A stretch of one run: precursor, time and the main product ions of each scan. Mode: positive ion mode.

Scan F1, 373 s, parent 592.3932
# M/Z	I
592.3920	100
566.2968	21
565.2832	52
563.2716	20
560.3643	35
447.2168	24
446.2178	26
445.2141	40
409.2356	30
379.2102	22
377.2059	21
283.1530	37
280.2004	36
278.1419	29
225.1134	35
213.1105	31
193.0838	17
187.0444	37
155.1118	18
141.0538	46
123.0807	17
114.1305	27

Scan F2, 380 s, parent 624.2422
# M/Z	I
624.2415	52
622.0263	9
499.1323	10
498.1382	28
497.1353	100
479.1245	20
452.1344	11
451.1285	37
359.1005	9
358.1067	9
357.1050	69
352.0606	20
312.1025	8
311.0989	48
238.0110	7
214.0252	6
213.0331	6
212.0316	66
195.0055	11
172.0796	18
141.0358	9
107.0498	15

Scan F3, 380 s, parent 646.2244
# M/Z	I
646.2239	86
548.1495	6
547.1575	6
546.1545	22
545.1647	11
505.1613	6
504.1606	27
503.1643	31
502.1624	100
501.1539	6
499.1826	5
439.2802	5
405.0661	7
387.0615	5
363.0681	8
342.0714	12

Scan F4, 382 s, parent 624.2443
# M/Z	I
624.2435	48
499.1333	14
498.1379	22
497.1364	100
479.1241	15
453.1290	5
452.1317	8
451.1306	39
359.1035	8
358.1082	13
357.1067	75
352.0618	22
312.1014	8
311.1009	51
214.0279	5
213.0343	6
212.0320	61
195.0049	13
172.0798	19
141.0372	11
107.0493	15
99.0264	6

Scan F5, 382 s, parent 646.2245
# M/Z	I
646.2245	65
548.1521	6
547.1558	8
546.1530	26
545.1678	5
504.1613	17
503.1642	22
502.1631	100
486.1335	5
363.0694	10
343.0762	4
342.0723	4

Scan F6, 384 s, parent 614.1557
# M/Z	I
614.1551	59
323.0449	8
292.1178	19
275.1093	6
274.1072	32
246.1123	30
232.0968	48
215.0894	10
214.0863	59
204.1016	28
187.0940	10
186.0918	88
174.0915	9
171.0787	22
159.0797	13
158.0727	11
147.0785	7
145.0640	7
144.0566	6
122.0694	7
121.0646	100
113.0213	6

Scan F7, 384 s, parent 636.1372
# M/Z	I
636.1370	100
623.2419	5
334.1341	4
331.0968	8
326.0949	12
306.1340	5
271.0945	9
268.1532	6
256.0949	12
215.0940	5
195.0134	6
166.0497	8
121.0646	5

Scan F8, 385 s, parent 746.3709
# M/Z	I
746.3770	14
545.2952	13
544.2972	24
543.3018	32
542.2998	100
417.1960	10
415.1988	23
389.1987	11
388.2052	12
387.2046	19
379.1861	25
361.2132	9
359.2084	19
304.1127	12
302.1147	35
210.1492	11
196.1336	37
176.0642	12
174.0665	35
168.1382	9
166.0863	20
146.0722	18

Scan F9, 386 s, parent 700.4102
# M/Z	I
498.3454	5
497.3414	28
496.3384	100
370.2401	7
369.2381	30
257.1581	7
256.1539	45
210.1476	29
156.1010	6
156.0652	11
143.0901	6
142.0869	62
114.0915	24

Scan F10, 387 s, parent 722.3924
# M/Z	I
722.3917	100
704.4633	8
703.4629	15
676.3527	3
637.3979	5
613.3633	7
612.3595	34
598.3500	3
563.2988	6
549.2845	3
520.3404	4
490.3155	3
415.2631	4
409.2349	4
325.2136	3
297.2171	2
288.1566	6
229.1609	2
228.1632	4
210.1501	6
194.1236	4
100.1136	6

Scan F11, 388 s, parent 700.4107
# M/Z	I
498.3440	5
497.3415	23
496.3387	100
370.2413	9
369.2400	32
257.1593	7
256.1549	40
210.1487	24
156.1017	4
156.0660	5
143.0894	5
142.0863	43
114.0907	18

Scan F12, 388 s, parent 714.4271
# M/Z	I
714.4301	14
696.1943	6
637.1458	4
636.1467	5
511.3568	50
510.3535	100
508.3379	5
383.2546	40
355.2556	5
271.1718	12
270.1695	38
256.1554	8
228.1596	5
224.1637	14
211.1492	7
210.1495	31
170.1165	10
157.1031	7
156.1017	65
142.1205	7
129.1084	10
128.1065	26

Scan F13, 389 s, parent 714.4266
# M/Z	I
714.4236	4
512.3596	6
511.3565	43
510.3541	100
385.2573	5
384.2581	13
383.2541	35
355.2597	5
271.1737	15
270.1715	54
256.1551	5
228.1593	6
224.1639	6
211.1522	10
210.1492	70
157.1047	6
156.1030	61
128.1072	24

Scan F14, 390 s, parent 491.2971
# M/Z	I
491.2991	100
379.1689	9
257.1071	4
198.0829	3

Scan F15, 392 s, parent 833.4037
# M/Z	I
833.4039	100
830.7169	1
688.3341	2
687.3375	5
686.3348	13
601.3333	3
574.2545	3
573.3200	1
573.2492	7
557.2461	1
556.2469	2
555.2405	7
473.1921	3
443.1592	1
386.1399	1
302.1559	1
301.1516	1
190.0860	1
169.1048	1
168.1014	1
154.0846	1
140.1038	1

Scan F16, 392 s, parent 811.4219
# M/Z	I
811.4210	34
609.3555	7
608.3514	25
607.3480	78
448.2738	6
447.2676	33
446.2656	79
362.2149	7
361.2101	19
279.1713	18
262.1628	9
261.1603	30
245.1868	6
234.1698	7
233.1664	45
216.1026	22
187.1176	7
186.1124	32
169.1061	19
168.1021	100
158.1175	6
132.1022	10

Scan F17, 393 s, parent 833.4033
# M/Z	I
833.4036	100
688.3362	2
687.3370	6
686.3356	10
602.3336	1
601.3306	1
575.2463	2
574.2495	2
573.2514	5
557.2332	1
556.2390	2
555.2388	4
542.2167	1
541.2209	1
474.1997	2
473.1937	2
415.2442	1
325.1867	1
301.1483	1
246.1608	1
208.0965	1
154.0848	3

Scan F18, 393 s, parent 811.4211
# M/Z	I
811.4185	27
609.3522	8
608.3529	33
607.3482	65
447.2686	25
446.3256	7
446.2661	70
361.2122	20
299.1933	14
279.1711	12
271.2006	7
262.1627	14
261.1596	59
233.1654	42
217.1049	9
216.1015	36
214.1391	7
186.1127	32
169.1074	10
168.1020	100
158.1167	9
132.1017	18

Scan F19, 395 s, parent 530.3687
# M/Z	I
530.3675	100
429.3327	3
428.3111	10
427.3046	34
316.1844	9
315.1797	22
278.2190	4
277.2158	6
235.1998	3
234.1948	3
233.1908	13
227.1328	4
209.1178	7
177.1115	6
166.0943	4
165.0901	16
149.0952	4
147.0808	5
133.0854	5
122.0675	2
121.0650	20
117.0693	3

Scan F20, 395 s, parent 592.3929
# M/Z	I
592.3929	100
590.4253	3
561.3651	10
560.3672	22
436.2780	3
435.2611	4
434.2603	3
403.2379	4
402.2380	4
280.1988	5

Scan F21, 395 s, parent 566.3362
# M/Z	I
566.3380	100
563.3891	10
553.3819	31
519.3275	7
479.2603	7
440.2993	82
412.3017	10
376.2161	8
359.1705	8
337.1084	10
269.1156	11
227.0880	9
216.0571	14
155.0698	16
149.0974	6
100.1121	10

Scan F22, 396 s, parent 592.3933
# M/Z	I
592.3911	100
562.3680	2
561.3689	7
560.3676	15
435.2650	2
434.2600	5
403.2477	3
402.2347	3
280.2018	5
249.1546	2

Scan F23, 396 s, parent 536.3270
# M/Z	I
536.3269	100
454.3223	5
450.2955	5
449.2883	10
423.1978	6
273.1279	4
213.0742	8
197.0751	5

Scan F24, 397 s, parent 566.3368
# M/Z	I
566.3350	100
553.3858	41
440.3014	87
287.1055	16
100.1140	15

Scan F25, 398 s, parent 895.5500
# M/Z	I
895.5513	100
893.2174	2
592.3912	2
196.1349	1
157.0642	1

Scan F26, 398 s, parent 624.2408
# M/Z	I
624.2404	43
622.0267	36
540.0074	12
499.1305	17
498.1371	25
497.1354	100
479.1182	24
453.1286	12
452.1316	13
451.1309	34
383.0829	8
357.1047	51
352.0578	25
318.0710	8
312.0997	18
311.1009	53
213.0311	13
212.0309	61
196.0109	11
195.0047	20
172.0784	23
141.0338	13

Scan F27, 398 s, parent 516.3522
# M/Z	I
516.3519	100
472.3352	7
471.3309	25
388.2051	5
387.1936	5
365.2814	3
360.2093	9
359.2091	27
321.2463	3
278.2167	6
277.2137	8
233.1880	7
165.0908	8
147.0802	6
133.0857	6
121.0648	7

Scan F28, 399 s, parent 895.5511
# M/Z	I
895.5511	100
792.5240	1
697.4316	1
597.3585	1
196.1374	2

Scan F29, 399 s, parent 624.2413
# M/Z	I
624.2405	49
622.0291	62
499.1310	25
498.1368	22
497.1340	100
480.1191	15
479.1251	14
452.1261	24
451.1281	34
383.0766	12
358.1089	11
357.1031	65
352.0579	27
340.0863	11
311.0995	36
214.0259	13
213.0302	11
212.0313	55
195.0036	19
172.0794	26
141.0361	16
107.0513	13

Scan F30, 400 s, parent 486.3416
# M/Z	I
486.3428	100
407.2864	10
384.2827	7
383.2811	31
272.1554	16
271.1533	83
233.1881	7
228.1580	9
172.0987	5
165.0949	8
123.1119	6
121.0640	31
91.0517	10

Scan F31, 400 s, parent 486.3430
# M/Z	I
486.3430	100
385.2794	5
384.2823	9
383.2812	53
285.2225	4
272.1558	11
271.1552	64
233.1895	9
210.1302	4
165.0910	13
147.0805	4
133.0876	10
122.0693	4
121.0647	25

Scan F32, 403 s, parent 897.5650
# M/Z	I
897.5646	100
895.5493	75
784.4786	5
767.4764	4
766.4688	8
722.4783	3
672.4015	5
671.3980	13

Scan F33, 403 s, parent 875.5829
# M/Z	I
875.5851	34
873.5701	19
678.4446	4
511.3499	4
496.3342	5
398.2654	14
365.2420	12
299.1960	13
271.2011	5
267.1694	13
234.1477	5
214.1431	6
197.1363	11
196.1335	100
168.1018	6
142.0857	5
114.0922	6

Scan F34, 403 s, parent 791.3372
# M/Z	I
791.3353	100
789.3375	79
680.2604	5
679.2570	17
678.2592	31
677.2553	13
676.2547	32
596.3429	5
589.2576	5
588.2502	8
587.3535	4
587.2351	6
579.2062	5
491.2444	5
352.0565	8
347.1924	6
297.2117	6
252.1220	7
246.1225	5
234.1106	11
216.1005	7
196.1313	6

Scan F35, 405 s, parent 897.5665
# M/Z	I
897.5659	100
895.5519	100
784.4800	9
767.4718	5
766.4714	11
672.3965	4
671.3978	9
196.1345	5

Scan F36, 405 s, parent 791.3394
# M/Z	I
791.3383	100
789.4500	5
789.3423	90
770.3539	4
679.2564	13
678.2529	35
677.2571	17
676.2580	36
586.2445	4
354.0555	7
352.0544	7
234.1100	15
210.1478	4
196.1336	4

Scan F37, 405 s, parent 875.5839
# M/Z	I
875.5817	25
873.5673	19
398.2637	10
365.2385	4
299.1978	15
271.1998	6
267.1726	11
214.1476	5
213.1628	5
206.1533	5
197.1369	14
196.1333	100
142.0864	6

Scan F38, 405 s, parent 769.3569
# M/Z	I
769.3616	100
767.3557	64
591.3163	7
564.3726	10
515.1870	10
456.3036	18
438.2959	10
343.2231	7
325.2116	20
305.0745	9
302.0786	7
298.2212	9
297.2155	28
284.0639	11
229.1633	7
228.1580	33
212.1289	23
198.1114	11
194.1165	32
186.9947	10
184.1338	14
170.1235	7

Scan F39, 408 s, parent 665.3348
# M/Z	I
665.3340	100
663.3726	5
552.2969	5
551.2842	6
550.2913	15
549.2836	34
466.3033	4
236.1274	6
196.1322	7
179.0677	5
168.1387	10

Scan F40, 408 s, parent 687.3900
# M/Z	I
485.3226	4
484.3199	30
483.3182	100
410.2668	4
357.2220	5
356.2185	31
283.1645	11
244.1361	5
243.1345	34
186.1495	17
143.0817	24
115.0860	14

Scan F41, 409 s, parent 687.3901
# M/Z	I
484.3216	26
483.3187	100
410.2635	5
357.2215	4
356.2173	28
283.1652	9
243.1341	31
186.1488	10
143.0814	24
115.0862	8

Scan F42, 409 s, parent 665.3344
# M/Z	I
665.3330	100
567.2985	3
551.3374	3
551.2846	6
550.2914	21
549.2861	50
535.3312	3
521.2516	2
467.2430	5
436.2047	4
396.2133	2
380.1287	3
354.1619	4
295.0835	4
233.0756	5
206.1547	3
196.1333	9
188.0490	3
168.1395	7
134.0524	3

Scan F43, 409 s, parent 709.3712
# M/Z	I
709.3712	100
692.4626	5
691.4634	4
638.3178	9
637.3201	32
636.3199	87
600.3607	8
551.2805	4
549.2839	13
510.3463	4
505.3389	4
465.2965	4
350.2463	4

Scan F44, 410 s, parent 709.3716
# M/Z	I
709.3694	86
691.4579	7
638.3180	12
637.3189	30
636.3189	100
600.3596	6
550.2880	10
549.2875	19
436.1935	4

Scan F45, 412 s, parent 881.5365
# M/Z	I
881.5352	100
371.1882	3
237.1428	2

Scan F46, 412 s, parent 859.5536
# M/Z	I
859.5540	12
664.4266	12
197.1359	14
196.1330	100

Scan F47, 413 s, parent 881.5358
# M/Z	I
881.5375	100
196.1319	3
165.1140	3

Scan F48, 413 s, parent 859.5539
# M/Z	I
859.5536	17
665.4296	4
664.4270	13
197.1365	11
196.1339	100

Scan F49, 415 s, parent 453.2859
# M/Z	I
453.2842	14
435.2756	5
351.7401	5
319.2280	10
283.1371	4
262.1805	5
242.1002	8
222.1931	28
221.1908	100
221.1213	5
151.1475	5
137.0969	5
123.0791	11
109.0633	6
99.0433	5

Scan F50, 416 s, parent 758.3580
# M/Z	I
758.3575	100
756.4463	7
558.3119	6
556.3112	13
555.3400	6
554.3425	12
554.2813	20
553.3920	10
550.2884	9
549.2878	21
427.2482	11
394.2059	10
393.2030	22
390.2943	6
389.2321	25
316.1385	5
209.0959	7
208.0963	11
206.1526	6
196.1346	25
186.1142	11
180.1019	33

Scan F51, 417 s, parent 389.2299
# M/Z	I
389.2288	100
370.1227	4

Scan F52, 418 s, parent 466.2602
# M/Z	I
466.2592	100
464.3123	6
284.0878	5

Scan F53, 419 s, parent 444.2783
# M/Z	I
444.2767	17
370.2106	8
369.2089	29
337.1841	4
196.0970	6
188.0448	14
187.0419	100
169.0311	5
155.0176	5
127.0209	6
95.0488	5

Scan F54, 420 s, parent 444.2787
# M/Z	I
444.2802	8
370.2113	4
369.2089	17
262.1108	5
230.0842	6
196.0954	6
189.0403	6
188.0453	12
187.0426	100
169.0295	5
127.0205	6
95.0478	8

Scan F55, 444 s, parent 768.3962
# M/Z	I
768.3950	100
681.4061	7
680.3751	12
679.3705	16
678.3708	17
639.3284	7
638.3171	25
637.3190	42
636.3183	88
635.3199	9
549.2849	5
437.1993	7
436.2075	7
380.1431	5
317.1257	5
192.1047	6

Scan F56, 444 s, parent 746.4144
# M/Z	I
687.3817	5
686.3900	7
544.3475	10
543.3448	23
542.3420	90
416.2471	23
415.2424	37
394.3172	5
392.3159	8
376.3185	7
375.3005	6
374.3012	15
302.1591	8
230.1389	12
211.1784	5
196.1355	5
184.1333	6
176.1178	6
175.1138	11
174.1125	100
168.1372	8
142.0870	5

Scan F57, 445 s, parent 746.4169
# M/Z	I
686.3983	6
545.3441	5
544.3513	4
543.3461	37
542.3445	100
417.2439	5
415.2469	49
376.3188	5
374.3065	7
302.1582	8
283.1650	5
230.1373	26
196.1335	17
185.1308	5
184.1337	7
175.1155	9
174.1130	66
168.1382	6
164.0747	7
144.1009	10
102.0908	11

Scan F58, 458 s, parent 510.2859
# M/Z	I
510.2856	100
454.3246	3
451.2693	6
450.2638	14
269.0980	3
268.0969	23
246.1101	4
236.1259	3
234.1152	3
228.1058	4
172.0502	4
171.0473	15
139.0252	3
137.0587	6
113.0447	6
109.0648	11

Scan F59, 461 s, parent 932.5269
# M/Z	I
932.5289	100
916.7011	1
863.4747	2
846.4548	3

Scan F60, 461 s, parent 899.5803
# M/Z	I
899.5797	100
786.5016	15
769.4758	7
768.4906	11
675.4290	6
674.4266	7
673.4120	13
627.4214	6

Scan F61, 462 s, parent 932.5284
# M/Z	I
932.5279	100
846.4594	3
732.3801	2
560.3161	2
196.1316	3

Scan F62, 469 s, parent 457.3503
# M/Z	I
457.3509	100
383.2807	5
254.1079	6
251.1622	6
188.0511	6
135.0993	5
134.0971	22

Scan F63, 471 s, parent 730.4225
# M/Z	I
730.4208	100
727.4635	15
375.3032	8
193.0508	18
149.0566	12

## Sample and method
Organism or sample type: Cyanobacteria
Instrument: maXis
Study: Cyanobacteria Plate 32 33 34
